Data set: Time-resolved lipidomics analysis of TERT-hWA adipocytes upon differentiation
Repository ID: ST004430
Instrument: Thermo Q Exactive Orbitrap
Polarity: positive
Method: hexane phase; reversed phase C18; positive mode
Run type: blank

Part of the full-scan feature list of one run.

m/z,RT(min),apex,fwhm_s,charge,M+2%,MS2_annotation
727.470,11.94,1.3e6,14,1,14,
750.546,11.94,8.6e5,11,1,19,
743.444,11.94,4.2e5,14,1,-,
705.488,11.94,3.6e5,14,1,-,
589.481,12.03,7.3e5,14,1,7,
679.432,12.03,6.4e5,13,1,12,
724.489,12.03,5.8e5,13,1,-,
584.526,12.03,4.4e5,14,1,-,DG 32:1; C35H66O5 [M+NH4]+
717.388,12.03,2.6e5,13,1,-,
744.171,12.12,3.2e5,16,1,53,
358.251,12.29,2.2e5,442,-,-,
548.505,12.34,6.3e5,16,1,9,
569.434,12.34,6.2e5,13,1,-,
666.531,12.34,5.0e5,13,1,-,
671.487,12.34,4.8e5,13,1,-,
358.201,12.34,4.6e5,126,-,-,
576.536,12.34,3.5e5,16,1,-,
694.562,12.34,2.5e5,13,1,-,
624.237,12.38,3.3e6,13,1,40,
657.507,12.43,8.2e5,13,1,12,
255.059,12.43,2.4e5,121,-,-,
652.552,12.47,9.4e5,13,1,-,
680.583,12.47,3.1e5,13,1,-,
673.481,12.47,3.1e5,11,1,-,
626.536,12.60,6.0e5,21,1,9,
631.492,12.60,4.7e5,21,1,8,
610.541,12.60,3.0e5,13,1,-,
529.462,12.65,2.1e5,16,-,-,
548.504,12.91,2.4e8,13,1,8,C35H66NO3+
576.535,12.91,2.7e7,19,1,8,
553.459,12.91,9.1e6,19,1,7,
475.415,12.91,9.1e6,13,1,6,
531.478,12.91,4.1e6,13,1,7,
419.352,12.91,2.2e6,13,1,-,
562.520,12.91,1.5e6,19,1,9,
492.441,12.91,6.1e5,13,1,-,C31H58NO3+
590.552,12.91,3.9e5,19,1,-,
407.295,12.91,3.8e5,11,1,-,
703.472,12.91,3.7e5,13,1,-,
535.474,12.91,3.3e5,13,-,-,
804.591,12.91,2.3e5,13,-,-,
1078.974,12.91,2.0e5,11,-,-,
569.433,12.96,1.6e7,24,1,9,
624.848,13.00,2.7e5,1047,-,-,
758.222,13.05,6.6e6,13,1,57,
599.465,13.14,2.3e5,11,-,-,
594.510,13.14,2.2e5,14,1,-,
734.478,13.18,3.4e5,14,1,-,
762.510,13.18,2.8e5,14,1,-,
643.528,13.27,2.3e5,14,1,-,
565.567,13.32,8.8e6,16,1,8,C36H73N2O2+
587.549,13.32,4.7e6,19,1,8,
610.625,13.32,2.9e6,16,1,9,
666.688,13.32,5.7e5,16,1,10,
603.523,13.32,4.4e5,16,1,-,
617.512,13.41,2.6e5,16,1,-,
529.463,13.45,7.1e5,16,1,-,
591.497,13.54,2.3e5,13,1,-,
680.583,13.59,3.9e5,27,1,-,TG 38:2; C41H74O6 [M+NH4]+
685.539,13.59,3.7e5,27,1,11,
698.256,13.63,5.1e6,13,1,49,
797.627,13.86,2.5e5,19,1,-,
792.672,13.90,2.2e5,19,1,18,
654.567,13.94,5.5e6,13,1,10,TG 36:1; C39H72O6 [M+NH4]+
659.523,13.94,4.0e6,13,1,10,
682.599,13.94,1.4e6,13,1,11,
675.497,13.94,1.3e6,16,1,14,
628.552,14.04,3.5e5,13,1,-,C37H70O6 [M+NH4]+
633.507,14.04,2.5e5,16,1,-,
832.241,14.17,2.7e6,13,1,68,
701.409,14.17,3.9e5,19,1,16,
772.558,14.17,2.8e5,13,1,-,
647.415,14.17,2.5e5,11,1,-,
317.115,14.17,2.1e5,362,1,-,
647.459,14.21,4.9e7,13,1,11,
429.241,14.21,6.2e5,234,1,7,
780.593,14.26,8.8e5,14,1,19,
785.548,14.26,5.9e5,14,1,15,
808.624,14.26,5.5e5,14,1,15,
801.522,14.26,5.2e5,14,1,-,
544.474,14.26,2.2e5,14,-,-,
351.100,14.30,2.2e5,316,1,-,
868.588,14.44,4.3e5,14,1,21,
873.543,14.44,2.7e5,14,1,-,
778.578,14.53,3.3e6,13,1,-,
806.609,14.53,1.6e6,13,1,-,
783.533,14.53,1.3e6,13,1,-,
799.507,14.53,8.3e5,13,1,-,
841.690,14.62,2.2e5,16,1,-,
708.614,14.75,2.5e5,40,1,-,
713.570,14.75,2.1e5,40,1,-,
772.275,14.80,2.2e6,16,1,60,
593.599,14.84,1.6e6,21,1,9,
615.581,14.84,9.0e5,21,1,9,
638.657,14.84,5.0e5,21,1,-,
682.599,15.02,2.3e6,24,1,12,TG 38:1; C41H76O6 [M+NH4]+
687.554,15.02,1.8e6,24,1,11,C41H76O6 [M+Na]+
703.528,15.02,6.4e5,24,1,13,
710.630,15.02,4.9e5,24,1,13,
906.260,15.16,1.1e6,13,1,75,
656.584,15.47,4.1e5,16,1,-,C39H74O6 [M+NH4]+
661.539,15.47,2.8e5,16,1,-,
798.626,15.64,4.6e5,13,1,13,
803.580,15.64,3.3e5,13,1,-,
773.606,15.69,1.2e6,13,1,16,
751.625,15.73,2.3e6,13,1,15,
796.682,15.73,7.9e5,16,1,20,
733.614,15.73,3.5e5,16,1,-,
869.721,15.78,2.7e5,21,1,-,
864.766,15.78,2.0e5,27,1,-,
846.294,15.82,5.0e5,16,1,72,
799.507,15.82,2.8e5,16,1,-,
778.578,15.82,2.2e5,16,1,-,
783.533,15.82,2.1e5,13,1,-,
843.706,15.87,3.4e5,13,1,-,
838.751,15.87,2.5e5,13,1,-,
762.662,16.00,3.6e5,24,1,-,TG 44:3; C47H84O6 [M+NH4]+
767.617,16.00,3.2e5,24,1,-,
980.280,16.09,7.6e5,11,1,86,
710.630,16.14,1.1e6,19,1,13,TG 40:1; C43H80O6 [M+NH4]+
715.586,16.14,9.3e5,19,1,11,
731.560,16.14,3.1e5,19,1,14,
529.463,16.22,5.6e5,19,1,-,
669.544,16.22,3.8e5,19,1,-,
664.589,16.22,2.2e5,19,1,-,
736.646,16.32,7.1e5,16,1,-,
741.601,16.36,6.0e5,16,1,14,
757.575,16.36,2.2e5,16,1,-,
684.615,16.49,2.0e5,16,1,-,
737.574,16.76,2.1e5,13,1,-,
836.656,16.89,3.0e5,13,1,-,
931.622,16.94,4.9e6,13,1,23,
947.595,16.94,3.0e6,13,1,29,
954.698,16.94,3.0e6,13,1,26,
1054.298,16.94,6.9e5,11,1,101,
940.682,16.94,2.9e5,16,1,-,
926.667,16.99,7.8e6,13,1,24,
790.693,17.07,3.1e6,16,1,18,TG 46:3; C49H88O6 [M+NH4]+
795.648,17.07,2.2e6,13,1,16,C49H88O6 [M+Na]+
811.622,17.07,7.4e5,13,1,20,
818.724,17.07,3.5e5,13,1,17,
764.677,17.21,1.5e6,27,1,17,
769.633,17.25,1.3e6,29,1,15,
738.662,17.25,5.9e5,19,1,14,TG 42:1; C45H84O6 [M+NH4]+
743.617,17.25,5.0e5,19,1,14,
785.607,17.25,3.9e5,29,1,22,
816.709,17.30,2.3e5,29,1,-,
821.664,17.34,2.1e5,29,1,-,
393.299,17.56,2.3e5,381,-,-,
1128.318,17.70,5.5e5,13,1,-,
255.059,17.87,2.9e5,365,-,-,
873.695,17.92,2.7e5,19,1,24,
842.724,18.05,2.5e5,16,1,-,
818.724,18.10,1.5e7,14,1,18,
823.679,18.10,9.0e6,14,1,16,
839.653,18.10,2.7e6,14,1,20,
846.755,18.10,1.8e6,14,1,19,
982.729,18.19,4.9e5,16,1,28,
792.708,18.28,1.6e7,16,1,16,
797.663,18.28,9.1e6,16,1,16,C49H90O6 [M+Na]+
813.637,18.28,2.5e6,16,1,19,
821.740,18.28,1.0e6,22,1,8,
876.801,18.28,2.2e5,16,1,-,
766.693,18.32,2.6e6,16,1,15,TG 44:1; C47H88O6 [M+NH4]+
844.739,18.32,1.1e6,33,1,-,TG 50:4; C53H94O6 [M+NH4]+
868.740,18.32,3.7e5,14,1,-,
771.648,18.37,1.6e6,16,1,15,C47H88O6 [M+Na]+
849.695,18.37,7.2e5,38,1,-,
787.622,18.37,4.7e5,16,1,18,
873.695,18.37,2.9e5,16,1,-,
865.669,18.41,2.2e5,35,1,26,
832.740,18.64,2.6e5,16,1,-,
837.695,18.64,2.3e5,16,1,-,
899.711,18.69,5.2e5,16,1,-,
894.756,18.69,5.1e5,16,1,-,
982.730,18.69,3.0e5,13,1,28,
915.685,18.69,2.5e5,13,1,-,
806.724,18.77,4.0e5,16,1,-,TG 47:2; C50H92O6 [M+NH4]+
811.680,18.77,3.2e5,16,1,17,
1072.741,18.86,1.2e6,13,1,34,
1077.696,18.86,5.6e5,13,1,31,
1093.670,18.86,3.2e5,13,1,40,
1100.772,18.86,2.9e5,13,1,-,
731.598,18.95,3.2e5,16,1,-,
901.726,19.04,6.4e5,13,1,20,
917.700,19.04,2.6e5,19,1,72,
896.769,19.09,9.0e5,16,1,-,
875.710,19.09,7.3e5,13,1,-,
891.684,19.09,2.4e5,13,1,-,
846.755,19.13,1.8e7,19,1,-,TG 50:3; C53H96O6 [M+NH4]+
851.710,19.13,9.6e6,16,1,19,C53H96O6 [M+Na]+
867.684,19.13,2.6e6,16,1,23,
874.785,19.13,1.6e6,19,1,-,
870.754,19.13,1.2e6,16,1,-,
1130.817,19.13,7.0e5,13,1,34,
860.770,19.13,3.2e5,13,-,-,
930.849,19.13,2.3e5,16,1,-,
820.739,19.31,8.2e7,17,1,17,TG 48:2; C51H94O6 [M+NH4]+
825.694,19.31,2.2e7,17,1,17,
848.767,19.31,7.0e6,19,1,17,
841.667,19.31,4.8e6,19,1,21,
872.770,19.31,1.4e6,25,1,-,
904.832,19.31,9.8e5,17,1,23,
834.754,19.31,7.3e5,19,1,-,TG 49:2; C52H96O6 [M+NH4]+
893.680,19.31,5.6e5,17,1,23,
890.818,19.31,5.6e5,17,1,23,
876.797,19.31,5.6e5,22,1,-,
862.786,19.31,4.1e5,17,1,-,
549.488,19.31,3.0e5,16,1,-,
878.729,19.40,3.2e5,57,-,-,
794.724,19.45,1.5e7,16,1,16,
799.679,19.45,5.7e6,19,1,15,
815.653,19.49,1.4e6,16,1,19,
768.709,19.59,9.0e5,16,1,14,
773.664,19.59,5.5e5,14,1,-,
877.726,19.63,4.5e5,57,-,-,
860.771,19.63,3.1e5,19,1,-,TG 51:3; C54H98O6 [M+NH4]+
702.864,19.67,2.0e5,904,-,-,
865.726,19.67,2.0e5,19,1,-,
834.756,19.81,8.7e5,19,1,21,TG 49:2; C52H96O6 [M+NH4]+
839.711,19.81,7.1e5,19,1,18,
898.787,19.81,4.1e5,43,1,-,
903.742,19.81,3.9e5,19,1,-,
855.685,19.81,2.1e5,13,1,-,
566.889,19.85,4.7e5,1025,-,-,
569.434,19.90,5.6e5,43,1,9,
488.873,19.90,4.8e5,1200,-,-,
429.241,19.90,3.8e5,51,-,-,
553.460,19.90,2.6e5,46,1,-,
430.914,19.94,1.1e6,1049,-,-,
255.059,19.94,2.9e5,48,-,-,
808.740,19.99,3.2e5,19,1,-,
813.695,19.99,2.5e5,16,1,-,
924.802,20.08,3.2e5,19,1,-,TG 56:6; C59H102O6 [M+NH4]+
929.758,20.08,2.3e5,19,1,-,
879.742,20.12,4.6e6,16,1,20,
895.716,20.12,1.3e6,16,1,24,
498.902,20.12,6.6e5,955,-,-,
874.786,20.16,7.0e6,19,1,-,
902.816,20.16,5.7e5,21,1,-,
905.757,20.25,2.3e5,46,1,-,
848.771,20.34,6.3e7,16,1,18,TG 50:2; C53H98O6 [M+NH4]+
853.725,20.34,1.9e7,16,1,18,C53H98O6 [M+Na]+
876.799,20.34,4.4e6,19,1,18,
869.699,20.34,4.2e6,16,1,22,
932.864,20.34,7.8e5,16,1,27,
900.801,20.34,7.3e5,24,1,-,
862.785,20.34,6.8e5,19,1,-,TG 51:2; C54H100O6 [M+NH4]+
921.712,20.34,4.5e5,16,1,18,
918.849,20.34,4.1e5,16,1,25,
904.831,20.34,3.8e5,16,1,-,
890.818,20.34,3.5e5,16,1,-,
829.799,20.43,3.0e6,14,1,17,
834.754,20.43,1.2e6,16,1,-,
857.829,20.43,2.2e5,14,1,-,
692.836,20.43,2.2e5,995,-,-,
822.755,20.52,3.4e7,14,1,17,TG 48:1; C51H96O6 [M+NH4]+
827.710,20.52,1.2e7,17,1,17,C51H96O6 [M+Na]+
852.787,20.52,4.5e5,27,1,-,
906.850,20.52,4.1e5,14,1,21,
549.488,20.52,2.6e5,24,1,-,
892.833,20.52,2.5e5,16,1,-,
864.799,20.52,2.1e5,41,1,-,
843.684,20.57,2.7e6,17,1,20,
730.584,20.57,2.5e5,14,1,-,
634.877,20.66,2.8e5,936,-,-,
796.740,20.71,2.8e6,13,1,15,TG 46:0; C49H94O6 [M+NH4]+
801.695,20.71,1.5e6,16,1,15,C49H94NaO6+
817.670,20.71,4.0e5,16,1,22,
837.773,20.71,2.1e5,51,1,-,
867.742,20.84,3.4e5,16,1,24,
841.726,21.02,2.1e5,32,1,-,
902.818,21.20,9.6e6,16,1,22,TG 54:3; C57H104O6 [M+NH4]+
907.773,21.20,5.4e6,16,1,21,C57H104NaO6+
923.747,21.20,1.4e6,16,1,24,
930.849,21.20,5.3e5,16,1,28,
876.802,21.33,1.2e7,19,1,19,TG 52:2; C55H102O6 [M+NH4]+
881.758,21.33,6.2e6,19,1,19,C55H102O6 [M+Na]+
897.731,21.33,1.5e6,19,1,24,
850.787,21.55,1.0e7,16,1,18,
855.742,21.55,5.7e6,19,1,18,
871.716,21.55,1.4e6,19,1,22,
362.927,21.77,1.2e6,960,-,-,
354.285,21.77,4.0e5,920,1,-,
824.771,21.82,2.6e6,16,1,17,
829.727,21.82,1.8e6,16,1,17,
845.701,21.82,4.1e5,16,1,22,
556.861,21.91,3.5e5,1168,-,-,
570.437,22.04,2.2e5,385,-,-,
904.834,22.32,5.3e5,24,1,24,TG 54:2; C57H106O6 [M+NH4]+
909.789,22.32,3.6e5,24,1,22,C57H106NaO6+
369.352,22.36,9.6e5,14,1,-,
680.634,22.36,2.1e5,13,1,-,
447.905,22.41,2.1e5,906,-,-,
878.818,22.59,5.5e5,16,1,22,TG 52:1; C55H104O6 [M+NH4]+
883.774,22.59,4.4e5,16,1,18,C55H104O6 [M+Na]+
852.802,22.86,3.0e5,19,1,16,
569.434,23.48,5.8e5,385,-,-,
459.303,26.81,2.0e5,875,-,-,
350.327,26.90,3.3e5,1247,-,-,C19H44NO4+
548.505,26.94,4.2e6,546,-,-,C35H66NO3+
267.172,26.94,3.0e5,1202,-,-,
526.362,26.99,7.3e5,299,-,-,
351.243,27.03,7.4e5,273,3,-,
255.159,27.07,2.0e5,751,-,-,
391.285,27.12,6.3e6,821,-,-,
549.508,27.12,1.6e6,549,-,-,
419.316,27.12,5.7e5,753,1,-,C26H43O4+
482.406,27.12,4.2e5,1304,-,-,C25H56NO7+
526.864,27.16,5.1e5,241,2,-,
308.280,27.16,2.2e5,1272,-,-,
329.005,27.25,2.0e6,939,-,-,
284.961,27.25,1.1e6,552,1,-,C6H12Cl3O4P [M+H]+
327.078,27.25,8.9e5,888,-,-,
384.773,27.25,5.5e5,888,2,-,
259.191,27.25,5.2e5,942,-,-,
287.222,27.25,4.6e5,675,-,-,
550.511,27.25,3.3e5,504,-,-,
378.249,27.25,2.5e5,821,-,-,
475.415,27.25,2.0e5,400,-,-,
279.159,27.29,6.1e6,880,-,-,C16H23O4+
313.144,27.29,2.3e6,907,1,-,
271.146,27.29,4.7e5,821,-,-,
251.047,27.29,2.9e5,823,1,-,
447.347,27.29,2.9e5,737,-,-,
297.243,27.29,2.5e5,952,-,-,
275.258,27.29,2.0e5,912,-,-,
371.316,27.34,6.1e5,891,-,-,C22H43O4+
380.337,27.34,2.4e5,1180,-,-,
304.249,27.51,8.6e5,735,-,-,
545.340,27.51,4.3e5,748,-,-,
327.008,27.56,2.0e6,936,-,-,
369.125,27.56,5.1e5,883,-,-,
392.288,27.60,1.6e6,821,-,-,
388.343,27.60,2.3e5,958,-,-,
361.222,27.64,2.9e5,837,1,-,
251.186,27.69,7.7e5,1315,-,-,C12H27O5+
438.380,27.73,5.0e5,1266,-,-,C23H52NO6+
283.263,27.73,3.7e5,1269,-,-,C18H35O2+
262.913,27.73,2.2e5,376,-,-,
331.002,27.86,6.3e5,899,-,-,
492.405,27.86,4.0e5,761,-,-,C30H54NO4+
331.203,28.00,2.9e5,716,-,-,
277.129,28.04,4.3e5,963,-,-,C12H20O7 [M+H]+
280.163,28.22,1.1e6,880,-,-,
273.185,28.44,2.4e5,845,-,-,
286.958,28.70,1.0e6,552,-,-,
478.390,28.79,2.3e5,815,-,-,
570.458,28.83,2.5e5,1336,-,-,
313.193,29.05,6.1e5,888,-,-,
399.230,29.58,2.5e5,878,-,-,
330.009,29.58,2.1e5,831,-,-,
288.955,29.80,3.5e5,479,-,-,
441.298,30.20,3.2e5,716,-,-,
267.196,30.20,3.0e5,1019,-,-,
330.219,30.38,2.7e5,1274,-,-,
328.012,30.38,2.2e5,815,-,-,
685.436,31.61,2.1e5,678,-,-,
335.126,31.79,8.7e5,727,-,-,
554.463,31.79,3.1e5,482,-,-,
393.298,31.79,2.7e5,286,-,-,
553.460,31.92,8.2e5,493,-,-,
394.353,31.92,4.8e5,1242,-,-,C21H48NO5+
468.390,31.92,2.9e5,1212,-,-,
410.857,31.92,2.8e5,1312,-,-,
512.417,31.97,2.4e5,1218,-,-,
302.145,32.01,3.6e5,724,-,-,
478.844,32.01,2.2e5,252,-,-,
413.267,32.06,3.1e6,721,1,-,
342.869,32.06,2.2e5,797,-,-,
309.204,32.23,2.9e5,724,-,-,
383.204,32.28,4.9e5,740,-,-,C18H32NaO7+
526.432,32.32,3.5e5,1328,-,-,C27H60NO8+
301.141,32.37,2.1e6,724,-,-,
312.363,32.37,6.1e5,1315,-,-,
272.942,32.54,3.7e5,434,-,-,
284.910,32.54,2.8e5,1202,-,-,
311.929,32.54,2.1e5,223,-,-,
262.051,32.54,2.1e5,363,-,-,
420.885,32.59,1.1e6,133,-,-,
352.898,32.59,9.4e5,204,-,-,
488.873,32.59,8.9e5,95,1,31,
556.860,32.59,7.5e5,45,-,-,
624.848,32.59,5.8e5,16,-,-,
340.929,32.59,5.2e5,307,-,-,
326.378,32.59,4.9e5,1357,1,-,
692.835,32.59,4.8e5,13,-,-,
760.823,32.59,4.3e5,13,-,-,
447.904,32.59,4.2e5,95,-,-,
408.917,32.59,4.1e5,180,-,-,
299.110,32.59,3.8e5,735,-,-,
476.904,32.59,3.4e5,111,1,-,
379.917,32.59,3.3e5,178,-,-,
515.892,32.59,3.2e5,45,-,-,
422.882,32.59,3.1e5,162,-,-,
828.810,32.59,3.0e5,13,-,-,
544.892,32.59,3.0e5,27,1,-,
354.895,32.59,2.8e5,207,-,-,
365.106,32.59,2.4e5,11,-,-,
583.880,32.59,2.4e5,35,-,-,
